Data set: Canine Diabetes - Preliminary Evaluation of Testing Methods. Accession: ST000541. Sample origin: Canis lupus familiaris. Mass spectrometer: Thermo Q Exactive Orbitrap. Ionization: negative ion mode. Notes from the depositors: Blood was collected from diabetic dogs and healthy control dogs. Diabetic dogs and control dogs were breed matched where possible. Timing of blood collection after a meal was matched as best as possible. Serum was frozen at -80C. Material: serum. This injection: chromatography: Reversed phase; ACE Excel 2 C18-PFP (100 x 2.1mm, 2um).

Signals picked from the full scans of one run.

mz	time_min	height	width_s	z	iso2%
89.0751	6.25	6.4e4	6	-	-
413.1029	6.25	6.4e4	3	-	-
88.8990	6.25	5.6e4	6	-	-
231.0257	6.25	5.3e4	49	-	-
288.0726	6.25	5.1e4	4	-	-
238.0795	6.25	5.0e4	3	-	-
139.0397	6.25	4.9e4	6	-	-
303.9741	6.25	4.9e4	5	-	-
147.0457	6.25	4.5e4	4	-	-
276.0482	6.25	4.4e4	6	-	-
429.0748	6.25	4.2e4	3	-	-
318.0100	6.25	4.1e4	5	-	-
288.9495	6.25	4.1e4	4	-	-
131.9985	6.25	4.1e4	4	-	-
445.1197	6.25	4.0e4	3	-	-
284.0007	6.25	3.9e4	5	-	-
109.0042	6.25	3.8e4	67	-	-
272.0525	6.25	3.5e4	9	-	-
278.9524	6.25	3.4e4	6	-	-
170.8707	6.25	3.3e4	7	-	-
286.9842	6.26	4.3e5	6	1	-
330.9740	6.26	4.0e5	6	1	5
118.0146	6.26	1.9e5	90	-	-
276.9551	6.26	1.4e5	6	-	-
460.9827	6.26	1.4e5	4	1	-
187.0360	6.26	9.3e4	50	-	-
158.0094	6.26	8.5e4	50	-	-
126.0197	6.26	8.1e4	73	-	-
338.0193	6.26	7.8e4	6	-	-
436.9344	6.26	6.5e4	6	-	-
124.0157	6.26	6.3e4	7	-	-
266.9445	6.26	5.7e4	4	-	-
338.9903	6.26	5.2e4	5	-	-
185.0203	6.26	4.5e4	46	-	-
345.1301	6.26	4.4e4	3	-	-
335.1010	6.26	3.7e4	3	-	-
468.0280	6.26	3.6e4	4	-	-
217.9890	6.27	3.6e5	6	-	-
132.0303	6.27	1.4e5	83	-	-
354.9715	6.27	5.5e4	5	-	-
234.9913	6.27	5.3e4	6	-	-
187.0612	6.27	5.1e4	4	-	-
84.0087	6.29	4.0e5	95	-	-
92.0250	6.29	2.0e5	9	-	-
146.0096	6.29	1.0e5	58	-	-
208.9761	6.29	8.4e4	8	-	-
348.9550	6.29	7.3e4	8	-	-
209.0067	6.30	1.4e5	4	-	-
159.0299	6.30	9.3e4	3	-	-
97.0291	6.30	4.8e4	4	-	-
203.0020	6.31	3.2e5	7	1	5
347.0979	6.31	2.3e5	4	-	-
337.0694	6.31	9.1e4	3	-	-
315.0834	6.33	2.0e5	3	-	-
137.0357	6.33	1.5e5	88	-	-
103.0147	6.33	1.4e5	106	-	-
307.0512	6.33	3.9e4	2	-	-
169.0255	6.34	1.1e5	63	-	-
254.0783	6.36	4.9e5	3	-	-
368.0710	6.36	4.3e5	3	-	-
206.9968	6.36	3.2e5	5	1	-
346.0891	6.36	2.9e5	3	-	-
292.0520	6.36	2.0e5	3	-	-
236.0597	6.36	4.7e4	11	-	-
226.0469	6.36	3.6e4	50	-	-
390.0790	6.37	3.8e5	3	1	-
412.0609	6.37	1.8e5	3	-	-
326.1244	6.37	1.1e5	5	-	-
165.0417	6.38	3.5e5	3	-	-
159.0775	6.38	9.1e4	3	-	-
116.0717	6.38	8.6e4	4	-	-
307.9904	6.40	5.0e4	4	-	-
204.9808	6.41	1.6e5	19	-	-
220.9757	6.41	5.6e4	6	-	-
199.9813	6.41	5.3e4	93	-	-
220.0649	6.42	1.0e5	5	1	-
196.9207	6.44	4.0e4	37	-	-
186.0771	6.44	3.3e4	11	-	-
202.0179	6.46	1.4e5	4	-	-
294.0654	6.46	6.5e4	2	1	-
156.0667	6.48	8.4e4	17	-	-
215.0314	6.48	5.2e4	63	-	-
282.0497	6.49	3.9e5	3	-	-
275.0652	6.49	3.8e5	3	-	-
337.0354	6.49	1.2e5	3	-	-
236.0564	6.49	9.9e4	3	-	-
209.0931	6.49	9.3e4	3	-	-
87.0195	6.49	6.1e4	4	-	-
218.0128	6.49	5.4e4	6	-	-
343.0527	6.49	5.2e4	3	-	-
343.0770	6.49	5.0e4	3	-	-
146.0611	6.49	4.6e4	3	-	-
258.0374	6.49	4.3e4	4	-	-
145.0255	6.49	3.9e4	77	-	-
365.0602	6.49	3.4e4	3	-	-
173.0455	6.50	2.5e5	3	-	-
249.0073	6.50	1.9e5	5	-	-
144.0455	6.50	8.1e4	5	-	-
167.0462	6.50	3.4e4	35	-	-
158.0822	6.52	7.6e4	3	-	-
